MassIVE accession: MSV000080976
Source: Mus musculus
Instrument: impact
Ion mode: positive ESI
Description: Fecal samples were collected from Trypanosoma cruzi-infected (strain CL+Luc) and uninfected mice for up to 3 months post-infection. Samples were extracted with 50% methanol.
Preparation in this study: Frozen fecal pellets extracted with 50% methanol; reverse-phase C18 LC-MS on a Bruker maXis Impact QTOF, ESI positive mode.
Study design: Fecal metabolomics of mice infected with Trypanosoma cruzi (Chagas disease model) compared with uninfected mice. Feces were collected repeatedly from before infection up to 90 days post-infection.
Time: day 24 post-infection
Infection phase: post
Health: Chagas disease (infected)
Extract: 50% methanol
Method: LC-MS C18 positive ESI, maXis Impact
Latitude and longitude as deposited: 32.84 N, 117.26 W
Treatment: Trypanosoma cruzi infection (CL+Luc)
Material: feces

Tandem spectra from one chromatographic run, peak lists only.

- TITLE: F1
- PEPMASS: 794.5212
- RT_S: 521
peak 99.0845 28, peak 117.0948 75, peak 157.1074 33, peak 175.1358 48, peak 186.1276 37, peak 233.1787 33, peak 389.2544 40, peak 447.2964 41,
peak 505.3364 32, peak 637.3741 27, peak 695.4221 34, peak 753.4623 31, peak 791.8438 28, peak 794.5219 1000

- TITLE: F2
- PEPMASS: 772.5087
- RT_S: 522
peak 117.0947 51, peak 157.1253 28, peak 175.1362 40, peak 186.1289 30, peak 389.2531 44, peak 419.2293 32, peak 447.2931 27, peak 477.2694 27,
peak 505.3376 28, peak 593.3488 32, peak 651.3919 32, peak 709.4379 33, peak 767.4765 27, peak 772.5088 1000

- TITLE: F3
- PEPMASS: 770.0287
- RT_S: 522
peak 99.0847 339, peak 103.0423 326, peak 117.0951 1000, peak 157.1078 362, peak 175.1365 749, peak 186.1275 445, peak 233.1796 361, peak 361.1887 334,
peak 389.2531 345, peak 447.2937 339, peak 505.3373 344, peak 593.3517 364, peak 651.3925 414, peak 767.4772 393

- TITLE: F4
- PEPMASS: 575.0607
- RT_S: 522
peak 117.0937 590, peak 175.1362 357, peak 313.2017 463, peak 331.2079 343, peak 349.1843 432, peak 389.2517 833, peak 418.2564 306, peak 447.2926 1000,
peak 465.2693 241, peak 476.3000 253, peak 505.3294 521, peak 523.3120 371, peak 563.3652 347, peak 572.0398 344

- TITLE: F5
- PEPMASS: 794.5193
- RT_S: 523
peak 117.0949 106, peak 157.1084 41, peak 157.1264 31, peak 175.1365 88, peak 186.1280 36, peak 233.1796 42, peak 389.2565 44, peak 447.2956 40,
peak 505.3382 45, peak 521.3008 33, peak 563.3774 33, peak 695.4191 38, peak 753.4612 32, peak 794.5198 1000

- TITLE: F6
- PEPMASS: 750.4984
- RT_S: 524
peak 117.0949 53, peak 175.1376 50, peak 233.1786 29, peak 375.2031 27, peak 389.2525 30, peak 447.2975 30, peak 549.3280 27, peak 607.3643 28,
peak 665.4114 30, peak 747.4891 75, peak 747.8235 116, peak 748.1563 61, peak 748.4971 27, peak 750.4960 1000

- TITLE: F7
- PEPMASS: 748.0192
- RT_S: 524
peak 99.0844 364, peak 115.0800 382, peak 117.0956 1000, peak 157.1260 447, peak 175.1367 719, peak 233.1792 470, peak 389.2523 403, peak 433.2450 372,
peak 447.2960 602, peak 491.2855 361, peak 505.3358 354, peak 607.3705 405, peak 665.4105 398, peak 723.4512 443

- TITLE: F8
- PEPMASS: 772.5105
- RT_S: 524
peak 115.0791 23, peak 117.0947 70, peak 157.1258 23, peak 175.1376 41, peak 186.1278 31, peak 233.1794 30, peak 331.2123 27, peak 389.2544 41,
peak 447.2953 43, peak 477.2696 26, peak 593.3543 28, peak 651.3945 40, peak 767.4819 32, peak 772.5094 1000

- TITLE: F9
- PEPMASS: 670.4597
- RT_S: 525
peak 117.0955 46, peak 157.1086 22, peak 175.1368 45, peak 186.1290 19, peak 233.1795 23, peak 313.2000 19, peak 331.2111 25, peak 371.2440 17,
peak 389.2553 56, peak 447.2967 57, peak 505.3384 52, peak 563.3793 46, peak 621.4211 29, peak 670.4602 1000

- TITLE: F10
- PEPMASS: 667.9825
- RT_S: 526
peak 117.0950 1000, peak 157.1095 353, peak 157.1242 343, peak 175.1369 759, peak 186.1286 330, peak 233.1786 424, peak 313.2045 344, peak 331.2137 340,
peak 389.2551 985, peak 447.2968 913, peak 448.3025 265, peak 505.3385 763, peak 563.3808 640, peak 621.4236 604

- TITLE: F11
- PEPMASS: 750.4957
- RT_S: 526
peak 117.0955 65, peak 175.1382 42, peak 186.1286 26, peak 389.2509 34, peak 433.2431 25, peak 447.2957 39, peak 491.2856 33, peak 607.3682 25,
peak 723.4559 33, peak 747.4893 97, peak 747.8223 105, peak 748.1585 75, peak 748.4928 38, peak 750.4974 1000

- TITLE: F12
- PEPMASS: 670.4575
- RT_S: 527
peak 117.0951 45, peak 157.1071 22, peak 175.1371 35, peak 186.1289 16, peak 233.1789 17, peak 313.2003 21, peak 331.2129 20, peak 389.2530 57,
peak 447.2943 60, peak 448.2948 16, peak 505.3372 48, peak 563.3799 43, peak 621.4208 35, peak 670.4583 1000

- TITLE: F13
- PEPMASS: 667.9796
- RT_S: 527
peak 117.0956 1000, peak 157.1067 362, peak 157.1263 391, peak 175.1366 725, peak 233.1782 457, peak 313.2036 313, peak 331.2125 379, peak 389.2542 845,
peak 447.2941 889, peak 505.3361 750, peak 563.3792 744, peak 621.4208 557, peak 664.4266 499, peak 664.7634 463

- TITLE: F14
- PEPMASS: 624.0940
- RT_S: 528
peak 89.0652 348, peak 99.0857 405, peak 117.0948 842, peak 133.0899 433, peak 175.1377 576, peak 233.1781 456, peak 389.2535 787, peak 437.2377 541,
peak 447.2950 1000, peak 505.3390 601, peak 563.3730 363, peak 611.3620 520, peak 621.4158 476, peak 622.0365 413

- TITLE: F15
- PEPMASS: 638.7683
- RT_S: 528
peak 99.0855 401, peak 117.0946 1000, peak 133.0899 395, peak 166.0930 395, peak 175.1364 577, peak 177.1155 459, peak 331.2101 516, peak 389.2526 886,
peak 447.2906 833, peak 505.3338 761, peak 563.3768 596, peak 597.3431 613, peak 635.4108 513, peak 635.7516 471

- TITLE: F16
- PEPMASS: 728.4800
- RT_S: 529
peak 117.0585 27, peak 117.0952 66, peak 157.1253 26, peak 175.1374 44, peak 186.1272 26, peak 389.2177 28, peak 389.2538 37, peak 447.2937 49,
peak 505.2965 23, peak 505.3289 27, peak 563.3433 26, peak 621.3847 26, peak 679.4220 25, peak 728.4815 1000

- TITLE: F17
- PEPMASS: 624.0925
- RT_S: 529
peak 89.0641 411, peak 117.0945 876, peak 133.0889 549, peak 175.1383 447, peak 313.2019 540, peak 389.2516 792, peak 433.2698 437, peak 437.2393 425,
peak 447.2947 1000, peak 505.3341 641, peak 553.3209 447, peak 563.3748 774, peak 611.3600 766, peak 621.4128 586

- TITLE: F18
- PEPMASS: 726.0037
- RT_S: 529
peak 99.0838 335, peak 117.0951 1000, peak 175.1373 633, peak 233.1789 409, peak 389.2513 408, peak 447.2597 471, peak 447.2879 434, peak 563.3408 365,
peak 621.3845 339, peak 679.4249 413, peak 699.4761 312, peak 703.4628 311, peak 722.4914 523, peak 723.0009 337

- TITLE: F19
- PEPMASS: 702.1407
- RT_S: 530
peak 99.0857 152, peak 117.0945 326, peak 133.0901 319, peak 144.0810 148, peak 157.1263 155, peak 175.1371 239, peak 233.1799 146, peak 644.0969 137,
peak 670.4619 307, peak 670.9603 160, peak 699.4053 159, peak 699.4669 1000, peak 699.9680 798, peak 700.4684 512

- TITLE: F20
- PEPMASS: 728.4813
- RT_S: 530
peak 99.0858 27, peak 117.0955 52, peak 175.1360 62, peak 233.1775 35, peak 389.2162 26, peak 389.2515 38, peak 447.2569 31, peak 447.2931 34,
peak 505.2943 30, peak 505.3356 33, peak 563.3652 30, peak 621.3876 26, peak 679.4370 25, peak 728.4813 1000

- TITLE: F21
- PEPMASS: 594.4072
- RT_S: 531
peak 117.0949 549, peak 133.0895 397, peak 175.1373 510, peak 331.2083 351, peak 349.1848 388, peak 371.2393 324, peak 389.2486 637, peak 418.2545 418,
peak 447.2913 1000, peak 505.3329 701, peak 563.3764 501, peak 581.3493 369, peak 591.3825 352, peak 592.3821 393

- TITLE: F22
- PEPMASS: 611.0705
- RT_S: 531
peak 117.0940 66, peak 133.0903 40, peak 175.1367 52, peak 331.2131 42, peak 389.2534 94, peak 393.2131 57, peak 440.2686 55, peak 447.2962 103,
peak 469.2877 41, peak 505.3362 69, peak 556.3530 38, peak 563.3773 59, peak 567.3348 47, peak 611.0687 1000

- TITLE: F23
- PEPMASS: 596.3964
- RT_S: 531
peak 117.0949 89, peak 133.0903 45, peak 166.0932 43, peak 175.1361 83, peak 177.1155 41, peak 313.2012 62, peak 331.2104 60, peak 349.1855 62,
peak 389.2485 140, peak 447.2932 115, peak 505.3308 104, peak 563.3710 84, peak 581.3528 46, peak 596.3938 1000

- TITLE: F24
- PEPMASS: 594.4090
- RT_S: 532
peak 117.0958 720, peak 175.1367 394, peak 177.1152 260, peak 313.2020 294, peak 331.2108 404, peak 349.1877 426, peak 389.2540 745, peak 447.2930 1000,
peak 505.3386 420, peak 523.3100 313, peak 563.3746 416, peak 581.3505 459, peak 591.7189 351, peak 592.3830 302

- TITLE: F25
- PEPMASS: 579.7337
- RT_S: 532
peak 117.0949 868, peak 133.0893 302, peak 175.1375 484, peak 233.1780 298, peak 313.1992 346, peak 331.2111 493, peak 389.2558 978, peak 421.2422 369,
peak 447.2943 1000, peak 448.2964 307, peak 505.3393 582, peak 537.3231 362, peak 563.3774 434, peak 576.7065 388

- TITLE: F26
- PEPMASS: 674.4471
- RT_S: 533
peak 87.0497 43, peak 89.0634 51, peak 117.0958 67, peak 133.0901 85, peak 175.1368 74, peak 177.1158 46, peak 670.4614 94, peak 670.9602 1000,
peak 671.4602 615, peak 671.9620 205, peak 672.4146 41, peak 672.4586 81, peak 672.7441 50, peak 674.4432 921

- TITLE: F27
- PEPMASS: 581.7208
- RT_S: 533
peak 117.0951 101, peak 133.0899 36, peak 175.1365 63, peak 313.2023 53, peak 331.2129 37, peak 363.2029 33, peak 371.2447 43, peak 389.2534 99,
peak 447.2969 110, peak 448.2980 32, peak 454.2871 30, peak 505.3405 80, peak 563.3807 51, peak 581.7191 1000

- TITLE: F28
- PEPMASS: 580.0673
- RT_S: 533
peak 117.0954 1000, peak 175.1367 489, peak 313.2030 320, peak 331.2086 436, peak 371.2475 439, peak 389.2535 979, peak 421.2405 320, peak 425.2670 418,
peak 447.2940 999, peak 454.2856 258, peak 479.2875 260, peak 505.3378 789, peak 537.3238 311, peak 563.3741 473

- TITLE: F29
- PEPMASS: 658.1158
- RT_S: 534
peak 99.0844 433, peak 115.0786 396, peak 117.0949 862, peak 133.0904 1000, peak 175.1357 584, peak 177.1177 512, peak 233.1780 488, peak 389.2531 593,
peak 447.2928 656, peak 505.3352 462, peak 563.3756 475, peak 654.7685 649, peak 655.0959 981, peak 655.4264 503

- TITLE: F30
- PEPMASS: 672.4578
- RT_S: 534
peak 99.0849 38, peak 115.0798 29, peak 117.0955 58, peak 133.0908 43, peak 175.1371 52, peak 177.1159 40, peak 233.1791 29, peak 389.2567 33,
peak 447.2959 39, peak 563.3744 38, peak 669.4510 161, peak 669.7680 31, peak 669.9551 99, peak 670.4587 1000

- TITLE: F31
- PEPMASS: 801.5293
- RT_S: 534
peak 103.0418 26, peak 117.0964 65, peak 157.1068 28, peak 157.1266 29, peak 175.1365 48, peak 389.2549 34, peak 419.2275 25, peak 447.2962 43,
peak 505.3394 29, peak 535.3093 25, peak 651.3922 29, peak 709.4349 36, peak 767.4697 34, peak 801.5298 1000

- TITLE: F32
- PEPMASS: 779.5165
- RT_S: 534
peak 103.0435 30, peak 117.0953 67, peak 157.1093 24, peak 175.1367 47, peak 186.1275 25, peak 233.1781 35, peak 389.2544 32, peak 447.2947 43,
peak 491.2884 24, peak 505.3383 26, peak 549.3308 28, peak 607.3679 32, peak 665.4076 27, peak 779.5161 1000

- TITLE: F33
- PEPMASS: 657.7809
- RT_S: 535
peak 89.0637 375, peak 115.0791 441, peak 117.0948 1000, peak 133.0890 878, peak 157.1262 479, peak 175.1363 614, peak 177.1151 372, peak 233.1778 422,
peak 389.2535 552, peak 447.2937 535, peak 505.3356 430, peak 654.7575 575, peak 655.0958 409, peak 655.4216 405

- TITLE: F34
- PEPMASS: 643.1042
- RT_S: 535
peak 89.0637 324, peak 99.0844 302, peak 117.0955 941, peak 133.0900 812, peak 157.1251 369, peak 175.1356 352, peak 177.1162 467, peak 389.2533 468,
peak 447.2929 375, peak 505.3343 292, peak 640.0835 830, peak 640.4196 1000, peak 640.7552 553, peak 641.0904 284

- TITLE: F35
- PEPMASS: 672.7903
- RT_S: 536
peak 117.0945 94, peak 133.0891 71, peak 175.1367 107, peak 177.1155 43, peak 389.2509 68, peak 447.2919 71, peak 505.3364 65, peak 525.2878 42,
peak 563.3729 68, peak 621.4177 49, peak 669.4490 199, peak 669.9537 123, peak 670.4573 1000, peak 670.9603 679

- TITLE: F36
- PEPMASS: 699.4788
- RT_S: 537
peak 117.0955 55, peak 157.1085 20, peak 175.1369 48, peak 186.1284 24, peak 233.1778 24, peak 313.2022 23, peak 331.2100 24, peak 389.2525 64,
peak 447.2944 78, peak 505.3372 70, peak 563.3784 49, peak 621.4199 44, peak 679.4599 28, peak 699.4788 1000

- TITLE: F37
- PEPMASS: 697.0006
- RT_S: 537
peak 117.0950 1000, peak 157.1082 307, peak 157.1256 308, peak 175.1367 795, peak 186.1272 330, peak 233.1779 491, peak 313.2032 268, peak 331.2122 339,
peak 389.2525 755, peak 447.2941 858, peak 505.3348 796, peak 563.3774 711, peak 621.4188 595, peak 679.4609 474

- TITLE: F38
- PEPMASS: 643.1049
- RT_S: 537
peak 117.0954 1000, peak 133.0899 863, peak 175.1370 825, peak 233.1794 411, peak 313.2031 402, peak 389.2517 666, peak 433.2716 388, peak 447.2940 825,
peak 505.3357 677, peak 553.3226 402, peak 563.3787 567, peak 611.3619 333, peak 640.0829 411, peak 640.4149 442

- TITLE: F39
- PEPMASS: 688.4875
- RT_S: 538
peak 99.0851 254, peak 115.0778 258, peak 117.0945 1000, peak 157.1262 423, peak 175.1373 846, peak 233.1772 510, peak 313.1992 247, peak 331.2112 281,
peak 389.2525 881, peak 447.2953 864, peak 505.3364 866, peak 563.3777 659, peak 621.4196 519, peak 679.4597 442

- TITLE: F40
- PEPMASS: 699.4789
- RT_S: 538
peak 117.0951 57, peak 157.1065 22, peak 175.1366 40, peak 186.1290 21, peak 233.1778 21, peak 313.2016 22, peak 331.2130 23, peak 389.2537 60,
peak 447.2945 64, peak 505.3367 57, peak 563.3772 52, peak 621.4192 36, peak 679.4630 31, peak 699.4797 1000

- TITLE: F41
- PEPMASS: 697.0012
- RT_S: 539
peak 117.0955 995, peak 175.1371 811, peak 186.1285 391, peak 233.1769 349, peak 331.2111 419, peak 389.2528 780, peak 447.2944 1000, peak 505.3367 665,
peak 563.3776 583, peak 621.4222 600, peak 679.4634 464, peak 693.4587 360, peak 693.7941 569, peak 694.1273 433

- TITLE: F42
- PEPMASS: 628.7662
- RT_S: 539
peak 117.0950 1000, peak 133.0892 633, peak 157.1266 409, peak 175.1374 559, peak 233.1785 353, peak 313.2024 378, peak 389.2541 787, peak 393.2133 410,
peak 447.2932 853, peak 451.2541 348, peak 505.3376 728, peak 563.3779 614, peak 625.3949 511, peak 625.7449 493

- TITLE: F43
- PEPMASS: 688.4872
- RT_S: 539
peak 99.0849 269, peak 115.0787 296, peak 117.0951 1000, peak 133.0899 259, peak 157.1271 326, peak 175.1369 596, peak 233.1776 383, peak 313.2034 277,
peak 389.2540 449, peak 447.2957 812, peak 505.3378 469, peak 563.3765 481, peak 621.4181 455, peak 679.4594 319

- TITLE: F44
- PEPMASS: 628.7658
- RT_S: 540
peak 99.0849 451, peak 117.0954 811, peak 133.0897 622, peak 175.1374 511, peak 233.1784 394, peak 355.0727 397, peak 389.2536 799, peak 393.2119 528,
peak 447.2952 1000, peak 505.3377 704, peak 563.3773 515, peak 567.3388 419, peak 621.4224 433, peak 625.3891 571

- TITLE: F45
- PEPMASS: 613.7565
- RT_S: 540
peak 117.0939 544, peak 133.0892 472, peak 157.1276 278, peak 175.1368 522, peak 349.1874 274, peak 389.2507 557, peak 447.2906 712, peak 505.3345 490,
peak 563.3792 272, peak 581.3505 313, peak 610.7368 470, peak 611.0729 352, peak 611.3921 1000, peak 611.8896 601

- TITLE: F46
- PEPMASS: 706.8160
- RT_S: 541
peak 87.0482 417, peak 89.0658 362, peak 99.0849 340, peak 117.0949 855, peak 133.0891 839, peak 157.1264 527, peak 175.1368 1000, peak 177.1166 599,
peak 521.3267 355, peak 667.4247 323, peak 670.4565 429, peak 703.4615 330, peak 703.7880 366, peak 704.1279 367

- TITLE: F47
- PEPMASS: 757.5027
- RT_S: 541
peak 117.0957 60, peak 157.1262 31, peak 175.1361 69, peak 186.1283 30, peak 233.1800 28, peak 389.2525 50, peak 447.2586 33, peak 447.2934 50,
peak 505.3330 42, peak 563.3444 28, peak 621.3855 29, peak 679.4279 34, peak 737.4734 31, peak 757.5031 1000

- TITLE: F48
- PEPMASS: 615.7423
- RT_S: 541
peak 117.0950 70, peak 133.0896 51, peak 175.1374 85, peak 177.1163 42, peak 331.2082 57, peak 349.1849 47, peak 389.2484 125, peak 447.2921 121,
peak 505.3346 89, peak 523.3112 41, peak 534.3442 45, peak 563.3788 67, peak 581.3525 45, peak 615.7416 1000

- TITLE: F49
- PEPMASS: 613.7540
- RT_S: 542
peak 115.0789 330, peak 117.0950 838, peak 133.0900 481, peak 175.1365 450, peak 313.2018 416, peak 349.1867 452, peak 389.2519 918, peak 447.2927 1000,
peak 476.3020 328, peak 505.3358 727, peak 563.3746 603, peak 581.3531 390, peak 611.3907 740, peak 611.8943 342

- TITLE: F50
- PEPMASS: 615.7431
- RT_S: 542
peak 115.0803 38, peak 117.0954 88, peak 133.0896 62, peak 175.1372 88, peak 313.2030 45, peak 331.2106 38, peak 349.1856 65, peak 389.2480 100,
peak 418.2560 40, peak 447.2903 124, peak 505.3313 102, peak 563.3754 80, peak 581.3538 42, peak 615.7406 1000

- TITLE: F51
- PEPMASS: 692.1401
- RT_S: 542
peak 89.0639 362, peak 115.0795 454, peak 117.0952 1000, peak 133.0898 567, peak 157.1269 395, peak 175.1371 752, peak 177.1163 359, peak 233.1789 583,
peak 389.2501 656, peak 447.2943 657, peak 505.3370 644, peak 563.3767 521, peak 679.4623 357, peak 689.1134 530

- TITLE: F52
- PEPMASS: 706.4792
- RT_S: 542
peak 89.0642 644, peak 99.0846 483, peak 115.0807 567, peak 117.0953 1000, peak 133.0904 839, peak 157.1264 457, peak 166.0939 395, peak 175.1379 797,
peak 177.1156 539, peak 233.1780 452, peak 389.2528 466, peak 447.2898 424, peak 563.3768 393, peak 703.4606 550

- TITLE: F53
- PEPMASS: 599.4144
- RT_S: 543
peak 117.0946 908, peak 133.0904 497, peak 157.1261 331, peak 175.1372 792, peak 313.1997 413, peak 331.2133 438, peak 363.2024 416, peak 389.2538 770,
peak 421.2397 445, peak 447.2946 1000, peak 505.3366 810, peak 563.3804 540, peak 595.3654 701, peak 596.3915 434

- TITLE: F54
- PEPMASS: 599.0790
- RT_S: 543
peak 117.0952 1000, peak 133.0898 318, peak 175.1360 520, peak 313.2000 420, peak 331.2099 324, peak 363.2015 449, peak 389.2540 809, peak 425.2668 327,
peak 447.2924 888, peak 505.3372 587, peak 563.3774 519, peak 595.3688 592, peak 596.0574 333, peak 596.3888 351

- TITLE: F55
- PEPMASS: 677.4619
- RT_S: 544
peak 87.0482 335, peak 89.0643 446, peak 99.0854 328, peak 115.0792 327, peak 117.0948 959, peak 133.0889 658, peak 175.1367 651, peak 177.1163 386,
peak 349.1877 337, peak 507.3147 315, peak 674.1031 666, peak 674.4429 1000, peak 674.7726 323, peak 675.1176 316

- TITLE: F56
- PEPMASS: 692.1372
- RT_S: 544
peak 99.0839 391, peak 115.0789 384, peak 117.0942 1000, peak 133.0898 530, peak 157.1258 345, peak 175.1355 664, peak 233.1785 451, peak 313.1996 381,
peak 389.2523 571, peak 447.2945 652, peak 505.3340 648, peak 563.3780 517, peak 621.4166 357, peak 689.1127 366

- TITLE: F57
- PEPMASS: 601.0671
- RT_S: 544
peak 117.0950 76, peak 133.0901 40, peak 175.1364 77, peak 313.2000 50, peak 331.2095 57, peak 363.2015 56, peak 389.2515 106, peak 421.2401 42,
peak 447.2928 115, peak 454.2862 51, peak 505.3362 59, peak 563.3757 72, peak 595.3668 56, peak 601.0651 1000

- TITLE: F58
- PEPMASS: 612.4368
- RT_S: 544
peak 117.0943 341, peak 133.0910 176, peak 175.1368 181, peak 313.2016 230, peak 349.1848 174, peak 389.2496 451, peak 418.2585 217, peak 447.2924 525,
peak 505.3340 321, peak 563.3773 231, peak 581.3553 182, peak 610.0626 902, peak 610.3961 1000, peak 610.7328 506

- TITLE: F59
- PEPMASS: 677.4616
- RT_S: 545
peak 87.0483 449, peak 89.0638 430, peak 99.0848 423, peak 115.0787 461, peak 117.0947 1000, peak 133.0893 902, peak 144.0812 404, peak 157.1255 504,
peak 175.1364 639, peak 177.1141 629, peak 389.2509 413, peak 447.2938 454, peak 674.1040 439, peak 674.4428 550

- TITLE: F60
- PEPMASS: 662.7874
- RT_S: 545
peak 87.0479 221, peak 99.0850 219, peak 115.0800 255, peak 117.0945 648, peak 133.0893 545, peak 157.1248 248, peak 175.1363 528, peak 177.1151 370,
peak 233.1790 313, peak 447.2937 333, peak 653.4067 213, peak 659.4293 399, peak 659.7667 1000, peak 660.1013 451

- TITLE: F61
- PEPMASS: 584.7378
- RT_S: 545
peak 117.0950 747, peak 133.0894 475, peak 175.1386 412, peak 186.1273 287, peak 313.2003 393, peak 331.2127 426, peak 377.2151 438, peak 389.2542 1000,
peak 447.2917 993, peak 493.2972 386, peak 505.3373 632, peak 551.3368 299, peak 563.3781 512, peak 582.3650 338

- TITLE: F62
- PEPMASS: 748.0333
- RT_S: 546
peak 115.0800 321, peak 117.0945 1000, peak 157.1260 360, peak 175.1369 604, peak 233.1780 378, peak 389.2521 371, peak 433.2780 321, peak 447.2948 492,
peak 491.3201 356, peak 505.3361 295, peak 549.3639 352, peak 607.4051 388, peak 665.4442 335, peak 723.4858 377

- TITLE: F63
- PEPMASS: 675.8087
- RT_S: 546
peak 99.0843 400, peak 115.0789 471, peak 117.0947 1000, peak 133.0904 441, peak 166.0937 372, peak 175.1366 704, peak 233.1791 373, peak 389.2526 514,
peak 447.2939 638, peak 505.3342 427, peak 563.3742 462, peak 673.4431 373, peak 673.7698 608, peak 674.1024 562

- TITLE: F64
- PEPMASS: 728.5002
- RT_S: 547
peak 99.0847 21, peak 117.0947 74, peak 157.1083 28, peak 175.1366 49, peak 186.1286 31, peak 233.1769 33, peak 331.2102 22, peak 389.2527 69,
peak 447.2955 88, peak 505.3365 70, peak 563.3771 54, peak 621.4198 44, peak 679.4615 40, peak 728.5003 1000

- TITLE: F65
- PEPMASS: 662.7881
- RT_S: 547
peak 87.0480 345, peak 89.0639 381, peak 115.0794 344, peak 117.0952 1000, peak 133.0887 445, peak 157.1261 355, peak 175.1373 559, peak 389.2557 407,
peak 447.2924 454, peak 505.3337 379, peak 563.3745 360, peak 621.4226 398, peak 659.4315 464, peak 659.7680 542

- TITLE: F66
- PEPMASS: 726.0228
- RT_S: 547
peak 117.0948 930, peak 157.1257 420, peak 175.1368 847, peak 186.1281 582, peak 233.1779 648, peak 389.2531 852, peak 447.2943 1000, peak 505.3356 941,
peak 563.3776 770, peak 621.4191 635, peak 679.4629 437, peak 722.8035 555, peak 723.1403 800, peak 723.4733 440

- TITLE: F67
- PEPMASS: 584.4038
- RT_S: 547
peak 117.0956 660, peak 157.1256 367, peak 175.1348 508, peak 313.2016 433, peak 377.2180 483, peak 389.2529 1000, peak 403.2524 372, peak 447.2939 707,
peak 490.3148 386, peak 505.3350 697, peak 563.3742 566, peak 581.0507 436, peak 581.3838 377, peak 582.3708 429

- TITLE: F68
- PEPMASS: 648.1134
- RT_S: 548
peak 87.0482 416, peak 89.0634 427, peak 99.0843 408, peak 117.0948 823, peak 133.0908 682, peak 157.1265 458, peak 175.1366 757, peak 177.1165 469,
peak 447.2926 420, peak 463.2909 389, peak 644.7556 800, peak 645.0920 1000, peak 645.4297 583, peak 645.7635 628

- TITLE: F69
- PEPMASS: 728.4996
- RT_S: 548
peak 117.0951 57, peak 157.1082 24, peak 175.1367 45, peak 186.1278 27, peak 233.1775 23, peak 313.2024 19, peak 331.2112 21, peak 389.2523 60,
peak 447.2935 79, peak 505.3357 71, peak 563.3752 55, peak 621.4180 44, peak 679.4642 41, peak 728.4997 1000

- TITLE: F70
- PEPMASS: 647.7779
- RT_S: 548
peak 115.0801 386, peak 117.0947 942, peak 133.0899 682, peak 157.1253 342, peak 175.1363 694, peak 177.1166 586, peak 233.1784 336, peak 389.2524 460,
peak 447.2923 581, peak 505.3351 458, peak 625.3749 419, peak 644.7592 1000, peak 645.0923 757, peak 645.4250 608

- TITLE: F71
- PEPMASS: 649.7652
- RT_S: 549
peak 87.0489 33, peak 89.0637 48, peak 117.0947 63, peak 133.0896 60, peak 175.1364 57, peak 389.2540 56, peak 393.2119 35, peak 447.2951 74,
peak 505.3378 68, peak 563.3773 49, peak 621.4122 38, peak 647.0781 48, peak 647.4196 41, peak 649.7644 1000

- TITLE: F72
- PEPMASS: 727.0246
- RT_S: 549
peak 117.0949 956, peak 157.1073 364, peak 157.1244 306, peak 175.1372 705, peak 186.1278 412, peak 233.1775 458, peak 313.2010 307, peak 331.2110 356,
peak 389.2531 940, peak 447.2938 1000, peak 505.3372 948, peak 563.3774 779, peak 621.4187 701, peak 679.4617 568

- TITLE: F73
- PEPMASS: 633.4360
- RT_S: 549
peak 87.0481 410, peak 117.0948 710, peak 133.0903 481, peak 175.1375 479, peak 233.1789 271, peak 389.2542 400, peak 447.2888 351, peak 505.3318 334,
peak 563.3769 370, peak 621.4177 276, peak 630.0803 754, peak 630.4153 1000, peak 630.7521 578, peak 631.0847 352

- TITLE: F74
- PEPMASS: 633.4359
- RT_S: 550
peak 87.0487 525, peak 89.0635 340, peak 117.0953 1000, peak 133.0896 635, peak 175.1370 662, peak 233.1793 369, peak 389.2523 464, peak 447.2936 758,
peak 505.3316 475, peak 563.3767 386, peak 630.0806 645, peak 630.4193 873, peak 630.7468 602, peak 631.9019 378

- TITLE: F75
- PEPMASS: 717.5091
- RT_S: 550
peak 99.0847 296, peak 115.0794 347, peak 117.0951 1000, peak 157.1250 315, peak 175.1366 789, peak 233.1791 405, peak 389.2544 696, peak 447.2946 723,
peak 505.3367 603, peak 563.3770 449, peak 621.4184 417, peak 679.4612 301, peak 713.8057 402, peak 714.1406 405

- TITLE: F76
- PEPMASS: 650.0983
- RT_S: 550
peak 117.0950 119, peak 133.0897 74, peak 175.1369 85, peak 331.2111 54, peak 389.2527 133, peak 393.2114 77, peak 447.2921 157, peak 451.2539 59,
peak 469.2909 61, peak 505.3371 112, peak 563.3761 110, peak 621.4174 89, peak 625.3798 54, peak 650.0992 1000

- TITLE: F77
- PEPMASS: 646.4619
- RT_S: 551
peak 89.0644 407, peak 117.0952 1000, peak 133.0901 547, peak 175.1370 508, peak 389.2528 774, peak 393.2130 530, peak 447.2935 960, peak 505.3396 802,
peak 563.3775 650, peak 621.4156 497, peak 625.3762 432, peak 644.0828 726, peak 644.4164 797, peak 644.7543 988

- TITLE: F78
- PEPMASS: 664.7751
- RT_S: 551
peak 117.0951 157, peak 133.0906 72, peak 175.1371 93, peak 389.2520 166, peak 433.2654 80, peak 437.2370 70, peak 447.2960 137, peak 462.2825 69,
peak 491.3033 90, peak 505.3371 156, peak 520.8237 73, peak 563.3760 102, peak 621.4199 128, peak 664.7744 1000

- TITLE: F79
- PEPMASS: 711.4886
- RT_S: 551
peak 87.0493 321, peak 89.0636 325, peak 99.0849 480, peak 115.0794 403, peak 117.0954 1000, peak 133.0897 665, peak 157.1263 365, peak 175.1371 714,
peak 177.1174 491, peak 579.3710 254, peak 695.4596 254, peak 708.1347 617, peak 708.4643 731, peak 708.8051 464

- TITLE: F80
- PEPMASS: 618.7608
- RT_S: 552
peak 89.0646 300, peak 117.0952 917, peak 133.0905 587, peak 157.1264 307, peak 175.1361 495, peak 177.1185 388, peak 389.2527 481, peak 447.2938 656,
peak 505.3359 535, peak 563.3826 459, peak 615.4073 553, peak 615.7435 1000, peak 616.0788 526, peak 616.4088 368

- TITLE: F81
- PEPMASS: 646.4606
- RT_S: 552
peak 117.0950 387, peak 133.0904 222, peak 175.1373 273, peak 389.2547 334, peak 393.2120 225, peak 447.2936 432, peak 505.3360 331, peak 563.3794 324,
peak 567.3374 196, peak 621.4225 266, peak 625.3788 199, peak 644.0861 898, peak 644.4216 1000, peak 644.7562 744

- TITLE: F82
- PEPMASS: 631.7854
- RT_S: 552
peak 117.0948 613, peak 133.0907 519, peak 175.1371 592, peak 331.2096 354, peak 349.1843 383, peak 389.2513 668, peak 447.2920 780, peak 505.3338 1000,
peak 563.3755 590, peak 581.3488 338, peak 621.4209 393, peak 629.4122 484, peak 629.7422 531, peak 630.0798 612

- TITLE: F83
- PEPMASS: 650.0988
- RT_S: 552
peak 117.0952 141, peak 133.0899 76, peak 175.1379 115, peak 389.2537 145, peak 393.2128 88, peak 411.2502 82, peak 447.2939 143, peak 498.3122 71,
peak 505.3363 163, peak 527.3331 72, peak 563.3759 113, peak 621.4193 108, peak 625.3771 92, peak 650.0994 1000

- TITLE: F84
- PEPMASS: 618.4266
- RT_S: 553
peak 115.0794 389, peak 117.0953 943, peak 133.0903 469, peak 157.1264 390, peak 175.1368 697, peak 331.2123 425, peak 363.2016 393, peak 389.2540 838,
peak 447.2935 1000, peak 505.3343 727, peak 563.3745 468, peak 595.3650 432, peak 615.4062 542, peak 615.7396 560

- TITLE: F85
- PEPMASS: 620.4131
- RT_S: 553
peak 117.0951 79, peak 133.0899 39, peak 175.1367 48, peak 305.1604 32, peak 331.2124 41, peak 363.1997 39, peak 389.2534 96, peak 396.2466 31,
peak 425.2655 32, peak 447.2958 105, peak 483.3068 33, peak 505.3347 66, peak 563.3760 68, peak 620.4128 1000

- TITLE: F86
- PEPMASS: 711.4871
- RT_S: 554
peak 87.0483 340, peak 99.0842 414, peak 115.0785 400, peak 117.0949 1000, peak 133.0901 656, peak 157.1250 389, peak 175.1364 742, peak 177.1158 468,
peak 233.1779 443, peak 651.4246 271, peak 707.7925 271, peak 708.1299 547, peak 708.4684 577, peak 708.8029 338

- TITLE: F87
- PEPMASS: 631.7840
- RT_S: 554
peak 117.0954 490, peak 133.0903 234, peak 175.1365 251, peak 233.1782 189, peak 313.2025 188, peak 349.1861 231, peak 389.2514 445, peak 447.2935 553,
peak 505.3319 416, peak 563.3754 355, peak 621.4187 302, peak 629.4090 784, peak 629.7468 1000, peak 630.0815 721

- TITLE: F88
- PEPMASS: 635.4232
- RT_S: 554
peak 117.0951 156, peak 133.0899 61, peak 175.1370 90, peak 349.1865 70, peak 389.2487 164, peak 407.2263 56, peak 447.2916 208, peak 476.2995 58,
peak 505.3336 177, peak 506.3363 58, peak 563.3729 134, peak 621.4194 101, peak 632.4172 85, peak 635.4240 1000

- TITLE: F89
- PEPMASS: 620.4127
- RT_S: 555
peak 117.0947 77, peak 175.1366 49, peak 233.1800 42, peak 363.2010 34, peak 371.2422 40, peak 389.2526 113, peak 425.2645 37, peak 447.2946 106,
peak 454.2876 36, peak 483.3079 39, peak 505.3367 104, peak 563.3797 63, peak 595.3658 47, peak 620.4120 1000

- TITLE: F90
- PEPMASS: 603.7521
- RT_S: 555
peak 117.0943 761, peak 133.0900 532, peak 175.1364 662, peak 313.2019 398, peak 331.2141 421, peak 377.2185 429, peak 389.2536 1000, peak 403.2496 360,
peak 435.2563 378, peak 447.2937 971, peak 505.3368 697, peak 563.3766 477, peak 600.7280 602, peak 601.0630 570

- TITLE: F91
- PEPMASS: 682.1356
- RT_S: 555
peak 89.0639 301, peak 99.0844 264, peak 115.0790 237, peak 117.0944 482, peak 133.0894 525, peak 157.1268 212, peak 175.1352 463, peak 177.1162 344,
peak 233.1782 279, peak 463.2921 259, peak 477.3069 246, peak 678.7825 596, peak 679.1160 1000, peak 679.4481 779
